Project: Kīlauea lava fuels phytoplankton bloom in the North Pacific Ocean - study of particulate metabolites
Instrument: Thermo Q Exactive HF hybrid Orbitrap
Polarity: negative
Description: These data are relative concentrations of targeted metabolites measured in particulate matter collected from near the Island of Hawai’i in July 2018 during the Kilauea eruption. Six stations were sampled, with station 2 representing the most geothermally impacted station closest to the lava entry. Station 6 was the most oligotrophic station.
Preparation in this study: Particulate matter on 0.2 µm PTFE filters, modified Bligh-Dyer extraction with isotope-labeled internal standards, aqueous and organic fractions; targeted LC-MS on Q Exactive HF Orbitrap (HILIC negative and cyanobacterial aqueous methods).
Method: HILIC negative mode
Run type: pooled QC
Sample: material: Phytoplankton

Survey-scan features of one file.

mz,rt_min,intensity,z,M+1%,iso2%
191.0556,11.43,1.7e5,-,-,-
60.9741,11.43,1.3e5,-,-,-
257.9394,11.43,6.6e4,-,-,-
109.0397,11.44,2.7e5,-,-,-
132.0557,11.44,2.4e5,-,-,-
145.0511,11.44,2.2e5,-,-,-
91.0290,11.44,1.4e5,-,-,-
92.0243,11.44,1.2e5,-,-,-
84.0079,11.44,8.9e4,-,-,-
218.9697,11.44,5.6e4,-,-,-
249.9703,11.46,1.6e5,-,-,-
178.0365,11.46,1.4e5,-,-,-
98.0236,11.46,7.5e4,-,-,-
114.9351,11.47,2.9e5,-,-,-
227.7139,11.47,1.1e5,-,-,-
60.9565,11.49,1.8e5,-,-,-
171.1384,11.50,7.4e4,-,-,-
289.0420,11.52,1.0e5,-,-,-
89.0232,11.52,8.4e4,-,-,-
117.0182,11.52,5.3e4,-,-,-
61.0099,11.53,1.0e5,-,-,-
214.8324,11.53,7.4e4,-,-,-
193.9726,11.53,5.8e4,-,-,-
170.9962,11.55,1.0e5,-,-,-
82.9529,11.55,7.5e4,-,-,-
112.9845,11.55,5.7e4,-,-,-
212.8346,11.55,4.8e4,-,-,-
208.9342,11.56,1.0e5,-,-,-
264.9430,11.56,7.0e4,-,-,-
399.1554,11.58,1.1e5,-,-,-
254.8822,11.58,8.0e4,-,-,-
239.1401,11.58,5.0e4,-,-,-
85.9984,11.58,4.9e4,-,-,-
114.9351,11.60,2.8e5,-,-,-
331.1152,11.60,2.0e5,-,-,-
287.1253,11.60,1.3e5,-,-,-
377.0860,11.60,6.3e4,-,-,-
219.0508,11.61,2.8e5,-,-,-
61.0359,11.61,1.6e5,-,-,-
152.9703,11.61,9.9e4,-,-,-
138.0187,11.61,8.0e4,-,-,-
252.8842,11.61,6.3e4,-,-,-
116.9490,11.61,6.2e4,-,-,-
375.1192,11.63,1.5e5,-,-,-
161.9794,11.63,7.3e4,-,-,-
103.0390,11.63,6.8e4,-,-,-
169.0976,11.63,4.7e4,-,-,-
352.1464,11.64,2.4e5,-,-,-
78.9657,11.64,9.9e4,-,-,-
107.0352,11.66,2.5e5,-,-,-
194.9054,11.66,2.1e5,-,-,-
154.9466,11.66,2.0e5,-,-,-
114.9351,11.67,2.8e5,-,-,-
145.0512,11.67,1.2e5,-,-,-
391.1234,11.67,8.0e4,-,-,-
118.0402,11.67,7.6e4,-,-,-
96.9837,11.67,7.6e4,-,-,-
230.9548,11.69,8.3e4,-,-,-
166.0220,11.69,5.5e4,-,-,-
207.9531,11.70,8.5e4,-,-,-
94.9631,11.70,8.0e4,-,-,-
83.0239,11.72,2.7e5,-,-,-
109.0396,11.72,2.1e5,-,-,-
132.0558,11.72,1.1e5,-,-,-
150.9373,11.72,7.1e4,-,-,-
218.9697,11.75,6.5e4,-,-,-
60.9664,11.76,1.1e5,-,-,-
85.0283,11.76,9.4e4,-,-,-
175.0306,11.76,7.3e4,-,-,-
129.0911,11.78,6.9e4,-,-,-
87.0076,11.78,6.6e4,-,-,-
103.9978,11.78,5.6e4,-,-,-
135.9604,11.78,4.4e4,-,-,-
117.9276,11.79,6.3e4,-,-,-
98.0237,11.79,6.0e4,-,-,-
214.0799,11.82,2.4e5,-,-,-
61.0269,11.82,1.9e5,-,-,-
162.9761,11.82,9.5e4,-,-,-
147.0290,11.82,5.3e4,-,-,-
140.9646,11.84,1.3e5,-,-,-
61.0095,11.84,1.1e5,-,-,-
222.9300,11.84,7.8e4,-,-,-
129.0548,11.84,5.8e4,-,-,-
117.0183,11.84,5.6e4,-,-,-
122.9511,11.86,5.9e4,-,-,-
74.0236,11.87,1.8e5,-,-,-
66.0086,11.87,1.5e5,-,-,-
157.9971,11.87,1.1e5,-,-,-
166.0222,11.87,6.2e4,-,-,-
84.0079,11.89,8.7e4,-,-,-
103.0389,11.89,6.1e4,-,-,-
227.7158,11.90,1.1e5,-,-,-
89.0233,11.92,7.7e4,-,-,-
228.0700,11.93,1.2e5,-,-,-
118.0404,11.93,5.9e4,-,-,-
174.8891,11.95,1.2e5,-,-,-
214.0484,11.98,1.9e5,-,-,-
61.0091,11.99,1.0e5,-,-,-
311.3989,11.99,7.6e4,-,-,-
60.9742,12.01,9.2e4,-,-,-
312.3977,12.01,7.1e4,-,-,-
352.0449,12.02,9.4e4,-,-,-
151.9504,12.02,6.5e4,-,-,-
157.0003,12.04,9.1e4,-,-,-
148.1123,12.04,7.3e4,-,-,-
117.0910,12.04,6.2e4,-,-,-
61.0271,12.05,1.6e5,-,-,-
212.8344,12.05,6.1e4,-,-,-
85.9985,12.05,5.5e4,-,-,-
136.8621,12.07,1.9e5,-,-,-
208.9405,12.07,8.1e4,-,-,-
161.9793,12.07,7.1e4,-,-,-
214.0804,12.08,2.8e5,-,-,-
346.0563,12.08,1.6e5,-,-,-
60.9782,12.08,7.9e4,-,-,-
98.0236,12.08,6.6e4,-,-,-
87.0076,12.08,5.5e4,-,-,-
60.9669,12.10,1.0e5,-,-,-
199.1699,12.10,7.5e4,-,-,-
139.0314,12.10,6.7e4,-,-,-
117.0397,12.12,2.7e5,-,-,-
60.9474,12.13,1.9e5,-,-,-
171.1383,12.15,8.1e4,-,-,-
136.9785,12.15,5.4e4,-,-,-
188.0560,12.18,1.1e5,-,-,-
214.8325,12.18,6.6e4,-,-,-
136.9570,12.18,6.2e4,-,-,-
190.9183,12.18,5.8e4,-,-,-
193.9727,12.22,1.0e5,-,-,-
114.9352,12.24,2.8e5,-,-,-
244.0165,12.24,1.4e5,-,-,-
60.9740,12.24,8.0e4,-,-,-
138.0188,12.24,7.9e4,-,-,-
164.9388,12.25,6.4e4,-,-,-
134.9846,12.25,6.0e4,-,-,-
135.9441,12.27,2.0e5,-,-,-
202.0031,12.27,1.6e5,-,-,-
132.0558,12.27,1.3e5,-,-,-
214.0207,12.27,8.4e4,-,-,-
103.0389,12.27,7.7e4,-,-,-
227.7153,12.28,1.1e5,-,-,-
82.9530,12.28,7.2e4,-,-,-
194.9964,12.30,1.1e5,-,-,-
157.0003,12.31,9.7e4,-,-,-
87.0076,12.31,6.9e4,-,-,-
107.0352,12.33,2.1e5,-,-,-
78.9657,12.33,5.8e4,-,-,-
61.0097,12.34,1.1e5,-,-,-
161.9794,12.34,6.0e4,-,-,-
60.9744,12.38,1.1e5,-,-,-
85.0284,12.38,8.8e4,-,-,-
89.0232,12.39,7.9e4,-,-,-
250.1453,12.39,5.6e4,-,-,-
134.9844,12.41,8.8e4,-,-,-
101.0233,12.41,8.5e4,-,-,-
155.9996,12.42,2.9e5,-,-,-
284.2682,12.42,7.2e4,-,-,-
110.9842,12.44,1.1e5,-,-,-
264.9432,12.44,7.1e4,-,-,-
375.1191,12.45,2.0e5,-,-,-
228.0700,12.45,7.9e4,-,-,-
152.9703,12.45,6.8e4,-,-,-
311.3985,12.45,6.0e4,-,-,-
352.1465,12.47,2.3e5,-,-,-
102.0548,12.47,5.3e4,-,-,-
60.8694,12.48,2.6e5,-,-,-
60.9668,12.48,1.4e5,-,-,-
78.9579,12.48,1.3e5,-,-,-
162.9761,12.48,7.7e4,-,-,-
389.1265,12.50,1.4e5,-,-,-
61.0169,12.50,1.4e5,-,-,-
310.8979,12.50,7.4e4,-,-,-
130.9827,12.51,1.3e5,-,-,-
250.9630,12.51,7.4e4,-,-,-
148.1123,12.53,6.9e4,-,-,-
250.9224,12.54,7.5e4,-,-,-
61.0275,12.56,1.1e5,-,-,-
312.8973,12.56,9.8e4,-,-,-
131.0341,12.56,6.7e4,-,-,-
84.0079,12.57,6.2e4,-,-,-
82.9530,12.59,7.7e4,-,-,-
221.8005,12.59,5.5e4,-,-,-
218.9697,12.60,9.6e4,-,-,-
227.7096,12.62,1.1e5,-,-,-
311.3985,12.62,8.1e4,-,-,-
60.9792,12.65,1.2e5,-,-,-
61.0046,12.65,1.1e5,-,-,-
175.0306,12.65,8.9e4,-,-,-
211.2817,12.65,7.0e4,-,-,-
191.9752,12.67,2.6e5,-,-,-
207.9532,12.67,9.0e4,-,-,-
264.9433,12.67,5.9e4,-,-,-
114.9352,12.68,2.6e5,-,-,-
214.0805,12.68,2.3e5,-,-,-
60.9740,12.68,1.2e5,-,-,-
98.0236,12.70,7.5e4,-,-,-
107.0352,12.71,1.9e5,-,-,-
311.8972,12.71,1.1e5,-,-,-
256.2364,12.71,9.1e4,-,-,-
212.8725,12.71,6.8e4,-,-,-
61.0092,12.74,1.1e5,-,-,-
110.9842,12.74,9.1e4,-,-,-
76.9969,12.74,8.1e4,-,-,-
178.8146,12.76,9.8e4,-,-,-
134.8938,12.76,8.9e4,-,-,-
310.8981,12.76,6.8e4,-,-,-
61.0037,12.77,1.6e5,-,-,-
85.0283,12.80,6.9e4,-,-,-
157.0116,12.80,6.2e4,-,-,-
138.0188,12.83,9.4e4,-,-,-
349.3813,12.85,6.7e4,-,-,-
192.9719,12.86,2.8e5,-,-,-
227.7134,12.86,1.2e5,-,-,-
103.0389,12.86,7.4e4,-,-,-
61.0270,12.88,2.0e5,-,-,-
174.9405,12.88,1.7e5,-,-,-
222.9299,12.89,6.4e4,-,-,-
117.0910,12.91,8.5e4,-,-,-
264.9433,12.91,7.5e4,-,-,-
61.0169,12.92,1.8e5,-,-,-
348.8811,12.92,8.7e4,-,-,-
94.9560,12.94,2.0e5,-,-,-
61.0096,12.94,1.1e5,-,-,-
193.9728,12.96,9.1e4,-,-,-
60.9785,12.96,8.3e4,-,-,-
134.9596,12.97,2.2e5,-,-,-
60.9667,12.97,1.4e5,-,-,-
102.0265,12.97,5.9e4,-,-,-
136.9785,12.99,6.4e4,-,-,-
77.0534,13.00,2.6e5,-,-,-
83.0239,13.00,2.5e5,-,-,-
61.0170,13.00,1.9e5,-,-,-
129.0911,13.00,8.3e4,-,-,-
140.9183,13.00,6.8e4,-,-,-
170.9963,13.00,5.4e4,-,-,-
160.9785,13.02,2.9e5,-,-,-
103.9884,13.02,1.5e5,-,-,-
176.9562,13.02,1.3e5,-,-,-
161.9793,13.02,1.0e5,-,-,-
136.8621,13.02,8.5e4,-,-,-
73.0283,13.03,2.1e5,-,-,-
218.9697,13.03,8.6e4,-,-,-
157.0003,13.03,7.8e4,-,-,-
61.0056,13.06,8.8e4,-,-,-
107.0352,13.08,2.6e5,-,-,-
147.0291,13.08,9.1e4,-,-,-
103.9979,13.08,8.7e4,-,-,-
85.0283,13.09,8.7e4,-,-,-
172.9761,13.09,6.1e4,-,-,-
176.8166,13.09,6.0e4,-,-,-
146.0451,13.09,5.0e4,-,-,-
171.0154,13.11,2.3e5,-,-,-
135.9817,13.11,1.1e5,-,-,-
323.0291,13.11,1.0e5,-,-,-
61.0094,13.11,9.2e4,-,-,-
127.8963,13.14,1.7e5,-,-,-
311.8972,13.14,9.7e4,-,-,-
134.8937,13.14,4.9e4,-,-,-
193.9728,13.17,8.6e4,-,-,-
101.0233,13.19,1.1e5,-,-,-
87.0076,13.19,6.0e4,-,-,-
227.7121,13.20,1.2e5,-,-,-
157.0002,13.20,8.0e4,-,-,-
276.9886,13.20,6.8e4,-,-,-
136.9784,13.20,5.3e4,-,-,-
145.0134,13.22,1.4e5,-,-,-
60.9793,13.22,8.7e4,-,-,-
60.9738,13.23,1.0e5,-,-,-
256.2364,13.23,8.7e4,-,-,-
60.9568,13.25,1.8e5,-,-,-
61.0098,13.25,1.2e5,-,-,-
207.9532,13.25,1.0e5,-,-,-
171.1383,13.25,7.7e4,-,-,-
214.8325,13.26,1.1e5,-,-,-
227.2015,13.26,6.5e4,-,-,-
149.9618,13.28,1.5e5,-,-,-
179.0556,13.28,1.4e5,-,-,-
103.9979,13.28,7.1e4,-,-,-
133.0173,13.31,1.1e5,-,-,-
94.9631,13.34,1.2e5,-,-,-
270.0661,13.35,1.8e5,-,-,-
118.9652,13.35,1.7e5,-,-,-
60.9667,13.35,1.5e5,-,-,-
95.0239,13.35,1.2e5,-,-,-
311.8972,13.35,1.1e5,-,-,-
312.8969,13.35,1.0e5,-,-,-
264.9432,13.35,8.3e4,-,-,-
118.0401,13.35,6.2e4,-,-,-
141.0004,13.37,3.0e5,-,-,-
208.9495,13.37,1.2e5,-,-,-
157.0071,13.37,1.2e5,-,-,-
211.2816,13.37,9.8e4,-,-,-
227.7092,13.38,1.4e5,-,-,-
195.9469,13.38,6.1e4,-,-,-
87.0440,13.40,2.2e5,-,-,-
283.6293,13.40,1.0e5,-,-,-
105.9349,13.40,7.1e4,-,-,-
101.0597,13.41,1.8e5,-,-,-
222.9298,13.41,1.0e5,-,-,-
61.0270,13.43,2.0e5,-,-,-
98.0236,13.43,1.3e5,-,-,-
60.9743,13.43,1.1e5,-,-,-
61.0092,13.43,9.5e4,-,-,-
162.9761,13.43,9.0e4,-,-,-
218.9697,13.43,8.6e4,-,-,-
237.1245,13.44,1.7e5,-,-,-
212.8725,13.44,1.0e5,-,-,-
313.3978,13.46,8.1e4,-,-,-
152.9469,13.46,7.7e4,-,-,-
73.0283,13.48,2.5e5,-,-,-
117.0183,13.48,6.7e4,-,-,-
120.9538,13.49,9.5e4,-,-,-
103.0389,13.49,6.9e4,-,-,-
60.9571,13.51,1.6e5,-,-,-
157.0114,13.51,9.5e4,-,-,-
283.6376,13.54,1.2e5,-,-,-
129.0911,13.55,7.7e4,-,-,-
116.9334,13.57,2.0e5,-,-,-
92.0243,13.57,9.0e4,-,-,-
141.0006,13.58,2.4e5,-,-,-
171.1383,13.58,1.1e5,-,-,-
312.3972,13.58,9.0e4,-,-,-
136.9784,13.58,5.6e4,-,-,-
350.8675,13.61,1.6e5,-,-,-
227.7095,13.61,1.3e5,-,-,-
117.0910,13.61,7.5e4,-,-,-
142.9164,13.61,6.6e4,-,-,-
60.9566,13.63,2.0e5,-,-,-
82.9529,13.63,1.4e5,-,-,-
190.9183,13.63,7.8e4,-,-,-
61.0169,13.64,2.6e5,-,-,-
227.7071,13.64,1.2e5,-,-,-
138.0187,13.66,9.9e4,-,-,-
87.0076,13.66,5.5e4,-,-,-
101.0232,13.67,8.0e4,-,-,-
157.9972,13.72,8.2e4,-,-,-
150.9496,13.73,8.5e4,-,-,-
63.9995,13.73,8.3e4,-,-,-
148.1124,13.75,1.2e5,-,-,-
115.0026,13.75,9.2e4,-,-,-
311.3987,13.75,6.4e4,-,-,-
103.9978,13.78,7.2e4,-,-,-
60.9793,13.80,1.3e5,-,-,-
61.0052,13.80,1.1e5,-,-,-
311.8972,13.80,5.3e4,-,-,-
61.0015,13.81,2.8e5,-,-,-
104.9852,13.81,1.2e5,-,-,-
61.0096,13.83,1.3e5,-,-,-
117.0183,13.84,6.1e4,-,-,-
130.9827,13.86,9.6e4,-,-,-
61.0359,13.89,1.2e5,-,-,-
101.0233,13.89,9.5e4,-,-,-
348.8809,13.90,8.9e4,-,-,-
157.0002,13.90,7.7e4,-,-,-
206.1629,13.92,6.3e4,-,-,-
251.9214,13.93,9.1e4,-,-,-
164.9387,13.93,8.2e4,-,-,-
161.9793,13.93,7.7e4,-,-,-
61.0040,13.95,1.4e5,-,-,-
103.9978,13.95,5.9e4,-,-,-
256.2363,13.96,7.3e4,-,-,-
170.9963,13.96,7.2e4,-,-,-
129.0910,13.98,6.7e4,-,-,-
250.9629,13.98,5.9e4,-,-,-
83.0239,13.99,2.7e5,-,-,-
109.0397,13.99,2.5e5,-,-,-
145.0511,14.01,2.8e5,-,-,-
132.0558,14.01,2.2e5,-,-,-
91.0290,14.01,2.1e5,-,-,-
66.0086,14.01,1.9e5,-,-,-
118.0403,14.01,1.2e5,-,-,-
120.0557,14.01,1.1e5,-,-,-
92.0243,14.01,9.5e4,-,-,-
61.0098,14.02,1.2e5,-,-,-
212.8344,14.02,1.0e5,-,-,-
101.0233,14.06,1.1e5,-,-,-
136.9785,14.06,8.7e4,-,-,-
207.9531,14.07,1.0e5,-,-,-
251.9212,14.07,8.1e4,-,-,-
157.9972,14.09,8.5e4,-,-,-
154.9465,14.09,7.1e4,-,-,-
193.9729,14.10,9.3e4,-,-,-
310.8977,14.10,8.5e4,-,-,-
213.0737,14.13,2.9e5,-,-,-
66.0086,14.13,1.2e5,-,-,-
218.9697,14.13,8.9e4,-,-,-
148.1123,14.13,6.4e4,-,-,-
120.9537,14.13,5.8e4,-,-,-
313.3977,14.15,5.8e4,-,-,-
89.0232,14.15,5.3e4,-,-,-
133.0173,14.16,1.2e5,-,-,-
311.8974,14.18,1.2e5,-,-,-
228.0701,14.18,1.1e5,-,-,-
164.9389,14.18,5.8e4,-,-,-
132.0557,14.19,1.5e5,-,-,-
311.3987,14.19,8.9e4,-,-,-
150.9497,14.19,7.7e4,-,-,-
107.0352,14.22,2.7e5,-,-,-
109.0397,14.22,1.7e5,-,-,-
118.0403,14.22,8.6e4,-,-,-
